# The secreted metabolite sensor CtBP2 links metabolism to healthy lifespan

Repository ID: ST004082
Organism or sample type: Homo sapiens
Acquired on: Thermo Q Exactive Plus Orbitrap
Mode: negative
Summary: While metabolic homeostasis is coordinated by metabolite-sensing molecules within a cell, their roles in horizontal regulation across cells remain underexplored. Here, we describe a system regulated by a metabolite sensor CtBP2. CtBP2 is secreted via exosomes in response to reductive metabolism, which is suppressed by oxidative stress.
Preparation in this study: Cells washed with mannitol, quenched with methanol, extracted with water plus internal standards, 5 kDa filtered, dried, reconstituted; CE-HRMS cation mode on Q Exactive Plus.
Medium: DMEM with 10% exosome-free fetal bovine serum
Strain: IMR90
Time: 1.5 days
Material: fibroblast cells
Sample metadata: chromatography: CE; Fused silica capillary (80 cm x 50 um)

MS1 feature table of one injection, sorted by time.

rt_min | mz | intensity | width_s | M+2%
13.41 | 176.936 | 4.1e4 | 11 | -
13.42 | 98.974 | 8.5e3 | 22 | -
13.46 | 94.981 | 4.8e4 | 7 | -
13.46 | 181.072 | 2.9e4 | 10 | -
13.46 | 76.970 | 1.9e4 | 12 | -
13.47 | 78.958 | 5.4e3 | 8 | -
13.48 | 76.970 | 1.8e4 | 4 | -
13.50 | 334.879 | 1.9e4 | 269 | -
13.51 | 175.036 | 7.1e3 | 6 | -
13.51 | 506.982 | 5.4e3 | 8 | -
13.51 | 370.989 | 5.1e3 | 5 | -
13.52 | 165.019 | 7.5e3 | 5 | -
13.54 | 505.979 | 4.8e4 | 7 | -
13.54 | 108.996 | 4.1e4 | 2 | -
13.54 | 252.486 | 3.4e4 | 6 | -
13.54 | 181.072 | 3.0e4 | 5 | -
13.54 | 94.981 | 5.2e4 | 23 | -
13.54 | 176.936 | 4.3e4 | 9 | -
13.54 | 432.970 | 6.1e3 | 7 | -
13.54 | 215.981 | 5.3e3 | 5 | -
13.55 | 76.970 | 1.8e4 | 2 | -
13.55 | 252.987 | 4.7e3 | 7 | -
13.59 | 192.957 | 5.2e3 | 5 | -
13.60 | 259.022 | 7.3e3 | 6 | -
13.62 | 161.045 | 3.2e4 | 6 | -
13.62 | 181.072 | 2.8e4 | 4 | -
13.64 | 176.936 | 3.8e4 | 2 | -
13.66 | 308.978 | 7.4e3 | 7 | -
13.67 | 110.985 | 2.8e4 | 7 | -
13.67 | 76.970 | 1.7e4 | 7 | -
13.67 | 208.962 | 1.3e4 | 6 | -
13.67 | 306.939 | 1.0e4 | 6 | -
13.67 | 404.916 | 8.3e3 | 5 | -
13.67 | 211.001 | 5.4e3 | 7 | -
13.70 | 108.996 | 3.5e4 | 7 | -
13.70 | 181.072 | 3.0e4 | 9 | -
13.71 | 275.017 | 8.0e3 | 6 | -
13.71 | 144.992 | 4.9e3 | 23 | -
13.72 | 98.974 | 9.2e3 | 7 | -
13.73 | 290.967 | 9.1e3 | 7 | -
13.74 | 76.970 | 1.8e4 | 5 | -
13.75 | 176.936 | 3.8e4 | 4 | -
13.75 | 108.996 | 3.8e4 | 4 | -
13.79 | 76.970 | 1.9e4 | 3 | -
13.79 | 176.936 | 4.1e4 | 6 | -
13.79 | 75.562 | 2.1e4 | 12 | -
13.80 | 352.890 | 7.5e3 | 51 | -
13.81 | 181.072 | 2.8e4 | 11 | -
13.83 | 78.960 | 6.0e3 | 8 | -
13.84 | 108.996 | 4.1e4 | 5 | -
13.84 | 244.985 | 5.6e3 | 191 | -
13.88 | 76.970 | 1.8e4 | 4 | -
13.91 | 154.947 | 5.0e3 | 27 | -
13.92 | 155.002 | 1.4e4 | 17 | -
13.92 | 166.066 | 5.5e3 | 164 | -
13.93 | 108.996 | 3.8e4 | 5 | -
13.98 | 76.970 | 1.7e4 | 6 | -
13.98 | 80.963 | 6.2e3 | 8 | -
13.99 | 176.936 | 4.9e4 | 13 | -
14.00 | 158.925 | 1.3e4 | 41 | -
14.02 | 174.947 | 4.5e4 | 34 | -
14.03 | 181.072 | 2.9e4 | 3 | -
14.05 | 108.996 | 3.8e4 | 9 | -
14.07 | 75.561 | 1.9e4 | 2 | -
14.08 | 98.974 | 8.2e3 | 7 | -
14.08 | 78.960 | 5.3e3 | 3 | -
14.08 | 80.963 | 5.0e3 | 19 | -
14.11 | 76.970 | 2.1e4 | 11 | -
14.12 | 181.072 | 2.8e4 | 17 | -
14.13 | 108.996 | 3.9e4 | 5 | -
14.16 | 75.562 | 2.0e4 | 6 | -
14.18 | 73.029 | 1.3e4 | 56 | -
14.21 | 75.562 | 1.9e4 | 4 | -
14.22 | 94.981 | 5.3e4 | 9 | -
14.22 | 176.936 | 4.1e4 | 9 | -
14.22 | 108.996 | 3.9e4 | 6 | -
14.22 | 144.030 | 6.5e3 | 6 | -
14.22 | 582.998 | 5.4e3 | 6 | -
14.23 | 289.068 | 2.5e4 | 7 | -
14.23 | 387.044 | 1.1e4 | 6 | -
14.23 | 98.974 | 8.1e3 | 7 | -
14.24 | 76.970 | 2.0e4 | 6 | -
14.24 | 271.057 | 1.0e4 | 6 | -
14.24 | 485.021 | 6.8e3 | 5 | -
14.28 | 176.936 | 4.0e4 | 7 | -
14.29 | 108.996 | 3.7e4 | 2 | -
14.30 | 328.923 | 3.9e4 | 9 | -
14.30 | 75.562 | 2.0e4 | 9 | -
14.31 | 158.925 | 1.2e4 | 4 | -
14.32 | 108.996 | 3.8e4 | 5 | -
14.32 | 377.911 | 8.6e3 | 6 | -
14.33 | 608.835 | 7.1e3 | 89 | -
14.34 | 288.940 | 6.4e3 | 6 | -
14.40 | 76.970 | 1.9e4 | 9 | -
14.43 | 108.996 | 3.2e4 | 6 | -
14.45 | 174.947 | 4.3e4 | 4 | -
14.46 | 388.944 | 9.2e3 | 6 | -
14.48 | 158.925 | 2.1e4 | 9 | -
14.49 | 292.923 | 2.9e5 | 17 | 2
14.49 | 684.830 | 1.7e4 | 10 | -
